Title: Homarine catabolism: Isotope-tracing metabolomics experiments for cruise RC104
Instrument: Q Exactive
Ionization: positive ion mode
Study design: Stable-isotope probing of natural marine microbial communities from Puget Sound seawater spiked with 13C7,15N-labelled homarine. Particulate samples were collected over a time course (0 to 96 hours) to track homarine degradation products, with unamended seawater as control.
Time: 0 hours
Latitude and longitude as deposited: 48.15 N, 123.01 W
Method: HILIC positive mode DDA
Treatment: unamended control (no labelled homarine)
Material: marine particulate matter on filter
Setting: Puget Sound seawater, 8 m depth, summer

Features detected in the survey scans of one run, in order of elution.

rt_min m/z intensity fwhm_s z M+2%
11.23 112.0620 1.1e4 105 - -
11.23 141.1134 8.1e3 14 - -
11.23 182.0279 7.9e3 44 - -
11.23 76.0763 7.3e3 33 - -
11.25 238.9878 2.4e4 24 - -
11.25 340.2672 2.3e4 52 - -
11.25 146.0810 2.2e4 31 - -
11.25 74.0329 1.3e4 47 - -
11.25 99.0407 1.2e4 15 - -
11.25 396.3942 1.1e4 22 - -
11.25 275.0907 1.1e4 51 - -
11.25 315.0034 1.0e4 39 - -
11.25 497.9179 1.0e4 17 - -
11.25 123.0672 9.6e3 18 - -
11.25 148.0038 9.4e3 10 - -
11.25 280.9985 9.3e3 49 - -
11.25 158.0963 8.1e3 23 - -
11.27 215.0887 1.8e4 12 - -
11.27 162.9843 1.8e4 35 - -
11.27 185.0258 1.5e4 19 - -
11.27 230.0786 1.4e4 7 - -
11.27 99.0444 1.3e4 15 - -
11.27 250.1105 1.2e4 11 - -
11.27 269.9736 1.1e4 11 - -
11.27 201.0011 1.1e4 14 - -
11.27 242.1149 1.1e4 15 - -
11.27 224.9871 9.7e3 15 - -
11.27 230.0896 8.5e3 14 - -
11.27 544.9376 8.4e3 55 - -
11.30 246.1101 2.0e4 16 - -
11.30 178.0824 1.3e4 52 - -
11.30 246.0217 1.2e4 18 - -
11.30 100.0396 1.1e4 98 - -
11.30 229.0102 8.8e3 11 - -
11.30 198.0116 7.2e3 15 - -
11.30 184.1444 6.4e3 14 - -
11.32 234.0693 2.3e4 15 - -
11.32 165.0508 1.9e4 31 - -
11.32 259.1286 1.7e4 37 - -
11.32 269.1049 1.5e4 13 - -
11.32 189.0178 1.3e4 11 - -
11.32 273.1264 9.9e3 19 - -
11.32 147.0748 9.2e3 6 - -
11.32 226.1799 7.2e3 8 - -
11.34 227.0180 3.5e4 192 - -
11.34 161.0960 2.4e4 31 - -
11.34 132.0655 2.2e4 25 - -
11.34 138.0549 1.9e4 18 - -
11.34 143.1542 1.8e4 74 - -
11.34 220.1330 1.8e4 78 - -
11.34 439.9937 1.7e4 65 - -
11.34 274.2736 1.6e4 29 - -
11.34 188.0916 9.7e3 11 - -
11.34 418.9514 9.6e3 15 - -
11.34 187.1262 9.3e3 19 - -
11.34 114.1046 9.0e3 69 - -
11.34 193.0433 8.3e3 12 - -
11.34 243.2065 7.0e3 14 - -
11.34 222.0572 6.8e3 23 - -
11.37 116.1265 2.4e4 146 - -
11.37 321.1056 2.1e4 16 - -
11.37 89.0795 1.2e4 50 - -
11.37 261.0054 9.7e3 27 - -
11.37 379.0959 8.3e3 9 - -
11.37 236.0737 7.7e3 15 - -
11.37 525.8928 7.7e3 16 - -
11.37 240.1422 7.4e3 20 - -
11.39 194.0774 3.4e4 18 - -
11.39 84.0579 2.5e4 91 - -
11.39 271.0077 2.3e4 195 - -
11.39 230.0955 2.0e4 18 - -
11.39 235.1038 1.0e4 11 - -
11.39 186.9607 9.9e3 37 - -
11.39 375.1156 7.4e3 7 - -
11.39 183.0782 7.2e3 8 - -
11.41 437.9963 3.2e4 61 - -
11.41 133.0737 1.4e4 10 - -
11.41 252.0676 1.3e4 12 - -
11.41 184.0454 1.2e4 23 - -
11.41 184.0733 9.9e3 12 - -
11.41 62.9824 9.8e3 14 - -
11.41 280.0018 8.5e3 21 - -
11.41 140.1432 7.7e3 16 - -
11.41 186.9438 7.7e3 18 - -
11.41 354.9771 6.4e3 9 - -
11.41 503.9107 6.4e3 8 - -
11.43 88.1125 1.1e4 51 - -
11.43 106.0378 1.1e4 48 - -
11.43 97.0400 1.0e4 72 - -
11.43 384.4024 9.9e3 31 - -
11.43 114.0664 7.2e3 16 - -
11.46 282.1180 1.9e4 19 - -
11.46 160.0123 1.1e4 18 - -
11.46 91.0588 1.0e4 18 - -
11.46 230.2476 1.0e4 47 - -
11.46 117.1023 8.1e3 13 - -
11.46 543.9410 8.0e3 32 - -
11.46 219.1337 7.6e3 29 - -
11.48 134.0811 1.4e4 26 - -
11.48 279.1587 1.3e4 74 - -
11.48 164.6118 1.1e4 44 - -
11.48 131.0815 1.0e4 174 - -
11.48 294.9784 7.5e3 5 - -
11.48 101.0349 6.6e3 18 - -
11.50 259.0079 2.5e4 30 - -
11.50 244.2017 1.1e4 34 - -
11.50 302.9976 9.3e3 9 - -
11.50 346.9873 9.0e3 17 - -
11.50 296.0453 9.0e3 26 - -
11.52 270.0108 1.9e4 50 - -
11.52 278.9946 1.5e4 13 - -
11.52 113.0712 1.4e4 24 - -
11.52 73.0654 9.2e3 20 - -
11.52 164.0279 8.0e3 140 - -
11.52 164.1065 7.2e3 10 - -
11.54 122.6880 1.4e4 38 - -
11.54 163.5244 1.1e4 46 - -
11.54 107.0607 9.3e3 17 - -
11.54 147.0076 6.7e3 16 - -
11.56 110.0273 2.1e4 17 - -
11.56 290.2686 1.2e4 34 - -
11.56 184.1443 1.0e4 29 - -
11.56 128.1182 9.7e3 62 - -
11.56 134.0964 8.5e3 55 - -
11.56 358.2009 7.5e3 44 - -
11.56 224.9872 7.5e3 32 - -
11.59 123.3942 1.5e4 49 - -
11.59 216.1228 1.2e4 11 - -
11.59 137.0559 1.2e4 194 - -
11.59 648.8846 8.0e3 31 - -
11.61 173.0920 2.1e4 14 - -
11.61 210.0722 1.8e4 15 - -
11.61 171.0763 1.3e4 16 - -
11.61 167.0613 1.3e4 53 - -
11.61 123.0150 1.1e4 30 - -
11.61 198.9969 6.7e3 14 - -
11.63 95.0495 2.5e4 18 - -
11.63 179.0538 2.3e4 66 - -
11.63 243.0163 9.6e3 39 - -
11.63 240.9854 9.4e3 24 - -
11.63 96.0448 8.3e3 19 - -
11.63 178.0709 8.2e3 17 - -
11.66 158.9860 1.8e4 80 - -
11.66 275.0709 1.1e4 16 - -
11.66 165.0302 9.1e3 57 - -
11.66 89.0602 7.2e3 14 - -
11.68 124.0038 2.8e4 176 - -
11.68 151.0351 2.6e4 154 - -
11.68 215.0870 1.1e4 117 - -
11.68 104.0372 1.0e4 36 - -
11.68 418.9514 8.8e3 39 - -
11.68 186.1851 8.5e3 27 - -
11.68 236.0737 8.5e3 33 - -
11.68 234.1334 8.3e3 34 - -
11.68 436.3416 8.3e3 41 - -
11.68 415.9812 7.0e3 21 - -
11.70 140.0667 2.3e4 56 - -
11.70 397.9706 1.6e4 39 - -
11.70 123.0152 1.1e4 66 - -
11.70 308.9900 9.7e3 43 - -
11.72 138.0661 8.4e3 24 - -
11.72 140.0817 8.2e3 19 - -
11.72 454.9603 7.7e3 10 - -
11.72 212.9382 6.5e3 8 - -
11.75 158.1539 1.0e4 46 - -
11.75 222.0572 7.4e3 17 - -
11.75 304.9366 6.8e3 26 - -
11.77 319.1135 1.5e4 21 - -
11.77 184.1079 1.1e4 23 - -
11.77 123.0653 9.8e3 59 - -
11.77 115.0949 8.1e3 21 - -
11.77 97.0845 7.6e3 22 - -
11.77 240.1422 7.0e3 11 - -
11.79 348.0699 3.4e4 28 - -
11.79 88.0398 3.1e4 17 - -
11.79 98.0716 9.9e3 124 - -
11.79 390.9393 8.8e3 25 - -
11.79 153.0505 8.6e3 69 - -
11.79 503.9108 7.7e3 22 - -
11.79 179.0636 7.6e3 20 - -
11.79 261.9459 7.5e3 7 - -
11.79 123.1122 6.9e3 17 - -
11.79 374.9618 6.5e3 8 - -
11.82 414.9801 2.1e4 41 - -
11.82 398.9671 1.5e4 62 - -
11.82 330.9751 9.5e3 15 - -
11.82 141.1134 8.6e3 19 - -
11.82 143.0814 7.7e3 24 - -
11.82 179.1622 7.4e3 18 - -
11.82 409.9838 7.3e3 41 - -
11.82 375.1156 6.5e3 7 - -
11.84 266.1231 1.4e4 27 - -
11.84 498.9498 1.2e4 58 - -
11.84 82.0531 8.8e3 72 - -
11.84 236.9530 8.5e3 35 - -
11.84 286.2121 8.4e3 20 - -
11.84 95.0859 8.0e3 17 - -
11.84 97.0012 7.4e3 16 - -
11.84 499.9509 7.0e3 36 - -
11.87 491.2227 8.4e3 13 - -
11.89 142.0479 1.6e4 80 - -
11.89 502.9140 1.1e4 20 - -
11.89 254.9655 8.6e3 14 - -
11.89 669.8651 6.6e3 11 - -
11.89 255.9621 6.6e3 13 - -
11.89 304.9927 6.4e3 10 - -
11.91 345.9414 9.8e3 30 - -
11.91 87.0558 9.3e3 31 - -
11.91 229.9496 7.5e3 29 - -
11.91 186.9439 6.5e3 19 - -
11.91 143.0664 6.5e3 14 - -
11.91 247.1287 6.5e3 12 - -
11.91 104.9081 6.4e3 16 - -
11.93 311.9660 1.4e4 31 - -
11.93 234.1850 1.2e4 96 - -
11.93 164.9812 9.5e3 66 - -
11.93 497.9177 8.8e3 24 - -
11.93 649.8810 8.5e3 13 - -
11.93 193.1335 7.9e3 12 - -
11.93 187.1262 7.9e3 12 - -
11.93 190.0709 7.9e3 16 - -
11.93 558.9172 7.8e3 31 - -
11.93 512.8942 7.7e3 16 - -
11.93 525.8924 7.5e3 19 - -
11.93 98.0797 7.4e3 16 - -
11.93 259.1285 7.3e3 13 - -
11.93 354.9772 6.4e3 13 - -
11.96 144.0517 1.6e4 106 - -
11.96 163.5243 9.6e3 51 - -
11.96 269.9738 7.4e3 31 - -
11.98 138.0273 2.6e4 175 - -
11.98 133.0634 1.2e4 58 - -
11.98 164.6117 9.2e3 25 - -
11.98 394.0064 8.8e3 32 - -
11.98 144.1018 7.7e3 18 - -
11.98 164.1056 6.5e3 104 - -
12.01 261.1433 7.7e3 29 - -
12.01 112.0872 6.8e3 43 - -
12.01 109.0763 6.6e3 22 - -
12.03 360.1496 3.1e4 27 - -
12.03 115.0602 1.7e4 28 - -
12.06 107.0606 8.8e3 31 - -
12.06 135.1015 8.4e3 83 - -
12.06 228.0992 8.2e3 11 - -
12.08 95.0494 3.1e4 26 - -
12.08 97.0400 1.3e4 43 - -
12.08 68.0501 1.2e4 115 - -
12.08 128.0706 1.1e4 22 - -
12.08 130.1339 9.8e3 86 - -
12.08 274.0682 9.3e3 14 - -
12.08 129.0658 9.2e3 8 - -
12.08 69.0341 7.2e3 18 - -
12.08 226.0239 6.6e3 19 - -
12.10 136.0617 3.1e4 35 - -
12.10 336.0521 1.3e4 22 - -
12.10 71.0691 1.1e4 50 - -
12.10 83.0177 8.4e3 31 - -
12.10 182.0278 6.2e3 6 - -
12.13 145.1335 2.2e4 47 - -
12.13 279.0588 1.0e4 15 - -
12.13 180.1089 8.0e3 35 - -
12.13 153.0900 7.4e3 12 - -
12.15 357.0260 2.6e4 21 - -
12.15 308.0400 2.2e4 19 - -
12.15 317.0826 1.4e4 11 - -
12.15 253.0832 1.3e4 21 - -
12.15 256.2632 1.1e4 132 - -
12.15 103.0869 1.0e4 54 - -
12.15 308.1158 8.6e3 12 - -
12.15 325.0039 7.2e3 8 - -
12.15 184.1444 6.6e3 14 - -
12.17 238.0521 1.3e4 19 - -
12.17 221.0881 7.9e3 14 - -
12.17 524.9657 7.7e3 16 - -
12.17 147.0077 7.7e3 31 - -
12.20 292.0624 3.3e4 16 1 -
12.20 213.0538 1.5e4 18 - -
12.20 232.0041 9.6e3 10 - -
12.20 254.0296 8.5e3 10 - -
12.20 359.0237 8.4e3 15 - -
12.20 179.0276 8.2e3 14 - -
12.20 167.1541 6.7e3 7 - -
12.20 462.9774 6.4e3 9 - -
12.22 291.0284 1.7e4 22 - -
12.22 206.0773 1.3e4 23 - -
12.22 174.0759 1.1e4 19 - -
12.22 350.0529 9.8e3 18 - -
12.22 188.0668 9.2e3 18 - -
12.22 182.0593 8.6e3 14 - -
12.22 327.0368 7.4e3 14 - -
12.22 359.1382 7.0e3 22 - -
12.24 171.0763 2.0e4 16 - -
12.24 229.0667 1.7e4 19 - -
12.24 117.0660 1.4e4 57 - -
12.24 249.0155 9.7e3 15 - -
12.24 242.9956 9.1e3 21 - -
12.24 212.0596 7.4e3 14 - -
12.24 206.1022 6.8e3 12 - -
12.26 382.0647 1.7e4 18 - -
12.26 268.0601 1.5e4 19 - -
12.26 133.0971 1.1e4 137 - -
12.26 244.2018 7.5e3 11 - -
12.26 99.0920 7.2e3 35 - -
12.26 229.1989 6.8e3 7 - -
12.26 225.9840 6.4e3 21 - -
12.28 94.5440 3.0e4 117 - -
12.28 131.0532 2.4e4 21 - -
12.28 168.0782 2.0e4 23 - -
12.28 307.0060 1.4e4 18 - -
12.28 131.0339 9.3e3 16 - -
12.28 212.0570 9.2e3 22 - -
12.28 198.1276 9.0e3 71 - -
12.28 104.0372 8.8e3 31 - -
12.28 275.0906 8.5e3 25 - -
12.28 193.1334 8.0e3 36 - -
12.31 219.0973 1.1e4 20 - -
12.31 261.1431 9.9e3 33 - -
12.31 294.0600 8.9e3 19 - -
12.31 384.4024 8.9e3 36 - -
12.31 159.0171 7.5e3 8 - -
12.31 222.0572 7.3e3 22 - -
12.31 358.2008 6.7e3 12 - -
12.33 138.0548 1.0e4 22 - -
12.33 394.0063 9.1e3 40 - -
12.33 502.9139 8.7e3 16 - -
12.33 259.0302 7.7e3 14 - -
12.33 179.0735 7.2e3 12 - -
12.35 142.0018 1.3e4 130 - -
12.35 246.1558 9.9e3 26 - -
12.35 117.1136 9.7e3 30 - -
12.35 107.0606 8.0e3 28 - -
12.35 341.0382 8.0e3 12 - -
12.38 83.0381 1.4e4 36 - -
12.38 285.1441 9.6e3 19 - -
12.38 315.9982 9.5e3 18 - -
12.40 159.0763 2.8e4 18 - -
12.40 98.0604 8.3e3 15 - -
12.40 416.9776 8.0e3 13 - -
12.40 139.9877 7.2e3 15 - -
12.40 536.1646 7.1e3 14 - -
12.40 154.0048 7.0e3 19 - -
12.40 267.0770 6.7e3 21 - -
12.42 261.1077 3.4e4 16 - -
12.42 144.0654 1.7e4 18 - -
12.42 206.0550 9.9e3 22 - -
12.42 179.1622 8.9e3 14 - -
12.42 321.0369 8.4e3 10 - -
12.42 301.9516 7.8e3 31 - -
12.42 129.1022 6.6e3 18 - -
12.42 141.0218 6.3e3 22 - -
12.45 140.0148 2.2e4 177 - -
12.45 329.9637 1.1e4 16 - -
12.45 142.0477 1.0e4 6 - -
12.45 172.1523 8.4e3 35 - -
12.45 648.8846 8.3e3 24 - -
12.45 256.1652 7.6e3 21 - -
12.45 95.0859 6.6e3 27 - -
12.47 226.0212 3.3e4 192 - -
12.47 498.9144 1.2e4 43 - -
12.47 88.1125 7.7e3 16 - -
12.49 95.0495 3.5e4 26 - -
12.49 522.2023 1.7e4 36 - -
12.49 112.0997 9.1e3 121 - -
12.49 217.1067 7.8e3 12 - -
12.49 197.9718 7.4e3 11 - -
12.49 290.2684 7.2e3 16 - -
12.52 126.0774 1.1e4 118 - -
12.52 143.0394 9.7e3 30 - -
12.52 161.1282 7.9e3 11 - -
12.52 374.9615 6.5e3 16 - -
12.54 239.9639 2.0e4 41 - -
12.54 162.9289 6.8e3 25 - -
12.54 287.0613 6.3e3 8 - -
12.56 120.1020 1.4e4 26 - -
12.56 125.0469 1.2e4 60 - -
12.56 503.9106 1.1e4 48 - -
12.56 124.9998 9.5e3 23 - -
12.56 113.0711 8.4e3 35 - -
12.56 145.0606 8.2e3 19 - -
12.56 183.0783 7.2e3 23 - -
12.56 283.9537 6.6e3 17 - -
12.58 543.9405 9.0e3 40 - -
12.58 186.9438 8.3e3 39 - -
12.58 470.9376 7.9e3 19 - -
12.58 253.9519 7.9e3 26 - -
12.58 525.8925 7.8e3 19 - -
12.61 158.0147 3.4e4 128 - -
12.61 122.6880 1.4e4 12 3 -
12.61 123.3942 1.3e4 39 - -
12.61 238.0669 9.7e3 18 - -
12.61 415.9809 8.5e3 25 - -
12.61 209.0475 8.1e3 9 - -
12.61 286.9851 7.6e3 52 - -
12.61 112.0507 7.3e3 25 - -
12.63 74.5311 1.1e4 116 - -
12.63 319.1149 1.1e4 11 - -
12.63 62.9824 9.1e3 108 - -
12.63 164.6118 8.9e3 19 - -
12.63 170.0267 8.0e3 10 - -
12.63 117.1023 7.9e3 17 - -
